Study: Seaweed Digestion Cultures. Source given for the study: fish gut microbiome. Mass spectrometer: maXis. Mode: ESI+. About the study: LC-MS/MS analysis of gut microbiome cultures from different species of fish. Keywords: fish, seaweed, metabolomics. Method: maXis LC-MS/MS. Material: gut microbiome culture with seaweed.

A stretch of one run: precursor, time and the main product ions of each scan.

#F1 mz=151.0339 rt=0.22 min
mz 82.013 intensity 25.2, mz 83.017 intensity 2.8, mz 86.992 intensity 100.0, mz 87.994 intensity 11.7, mz 96.987 intensity 30.2, mz 97.989 intensity 4.7, mz 98.974 intensity 4.8, mz 100.025 intensity 13.3
mz 105.003 intensity 42.7, mz 106.004 intensity 5.1, mz 110.008 intensity 62.0, mz 111.008 intensity 4.0, mz 118.033 intensity 4.8, mz 123.012 intensity 10.0, mz 125.990 intensity 6.0, mz 128.018 intensity 42.8
mz 129.019 intensity 14.9, mz 130.022 intensity 4.7, mz 146.029 intensity 9.8, mz 147.030 intensity 2.8, mz 151.035 intensity 3.6

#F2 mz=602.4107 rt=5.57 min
mz 171.137 intensity 100.0, mz 172.140 intensity 23.4, mz 223.095 intensity 4.9, mz 328.773 intensity 5.2

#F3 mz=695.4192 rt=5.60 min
mz 123.040 intensity 3.3, mz 181.080 intensity 3.6, mz 695.419 intensity 100.0

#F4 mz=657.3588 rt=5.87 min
mz 123.041 intensity 8.0, mz 237.105 intensity 4.2, mz 295.150 intensity 3.9, mz 515.357 intensity 6.2, mz 516.371 intensity 4.8, mz 551.288 intensity 3.7, mz 559.391 intensity 3.8, mz 577.395 intensity 48.9
mz 578.395 intensity 7.3, mz 639.347 intensity 6.9, mz 657.359 intensity 100.0

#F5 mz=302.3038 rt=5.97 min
mz 102.092 intensity 5.7, mz 106.088 intensity 5.0, mz 284.293 intensity 11.8, mz 302.303 intensity 100.0

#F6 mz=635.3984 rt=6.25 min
mz 123.040 intensity 3.7, mz 181.082 intensity 5.0, mz 237.118 intensity 3.9, mz 635.395 intensity 100.0

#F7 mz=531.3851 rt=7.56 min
mz 80.947 intensity 1.2, mz 137.058 intensity 1.0, mz 197.079 intensity 1.3, mz 209.112 intensity 1.1, mz 349.183 intensity 0.8, mz 531.386 intensity 100.0

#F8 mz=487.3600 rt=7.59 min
mz 80.948 intensity 1.9, mz 82.944 intensity 1.7, mz 123.080 intensity 0.9, mz 138.903 intensity 2.1, mz 196.864 intensity 2.4, mz 198.859 intensity 1.7, mz 254.819 intensity 1.1, mz 263.046 intensity 4.8
mz 271.119 intensity 1.2, mz 319.109 intensity 10.2, mz 320.114 intensity 2.4, mz 375.170 intensity 14.9, mz 376.171 intensity 3.9, mz 431.235 intensity 2.4, mz 487.361 intensity 100.0

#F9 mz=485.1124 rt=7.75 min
mz 80.950 intensity 10.9, mz 123.038 intensity 14.3, mz 175.031 intensity 5.5, mz 179.065 intensity 7.6, mz 191.070 intensity 5.4, mz 221.111 intensity 6.3, mz 223.091 intensity 6.1, mz 485.112 intensity 100.0

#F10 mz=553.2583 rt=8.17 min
mz 82.945 intensity 4.0, mz 123.040 intensity 8.6, mz 137.095 intensity 4.4, mz 138.906 intensity 3.5, mz 181.044 intensity 3.4, mz 181.083 intensity 3.8, mz 191.066 intensity 4.1, mz 193.084 intensity 3.2
mz 196.867 intensity 3.6, mz 198.861 intensity 3.3, mz 209.079 intensity 4.9, mz 235.135 intensity 3.2, mz 237.111 intensity 7.4, mz 256.818 intensity 4.7, mz 258.815 intensity 6.8, mz 419.183 intensity 8.4
mz 550.624 intensity 3.3, mz 553.258 intensity 100.0

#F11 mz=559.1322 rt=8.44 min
mz 115.075 intensity 1.3, mz 121.065 intensity 1.5, mz 123.040 intensity 2.7, mz 137.055 intensity 2.5, mz 141.051 intensity 1.2, mz 179.068 intensity 1.6, mz 181.080 intensity 1.4, mz 197.076 intensity 1.5
mz 198.862 intensity 1.5, mz 209.074 intensity 2.0, mz 237.109 intensity 2.7, mz 287.006 intensity 2.0, mz 503.354 intensity 1.7, mz 557.254 intensity 6.1, mz 557.427 intensity 1.4, mz 559.131 intensity 100.0

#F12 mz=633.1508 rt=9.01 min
mz 80.947 intensity 1.5, mz 123.041 intensity 1.5, mz 137.056 intensity 0.9, mz 179.067 intensity 0.9, mz 197.077 intensity 1.7, mz 206.890 intensity 0.6, mz 223.063 intensity 1.1, mz 223.091 intensity 0.9
mz 237.109 intensity 1.2, mz 251.126 intensity 0.7, mz 268.994 intensity 0.7, mz 283.114 intensity 0.6, mz 293.138 intensity 0.9, mz 295.148 intensity 0.9, mz 297.128 intensity 0.7, mz 299.057 intensity 1.1
mz 301.058 intensity 1.1, mz 323.148 intensity 0.7, mz 355.069 intensity 1.6, mz 356.066 intensity 0.8, mz 357.065 intensity 2.4, mz 358.061 intensity 0.6, mz 381.191 intensity 0.7, mz 421.188 intensity 0.7
mz 431.101 intensity 0.8, mz 457.199 intensity 0.7, mz 631.472 intensity 1.3, mz 633.151 intensity 100.0
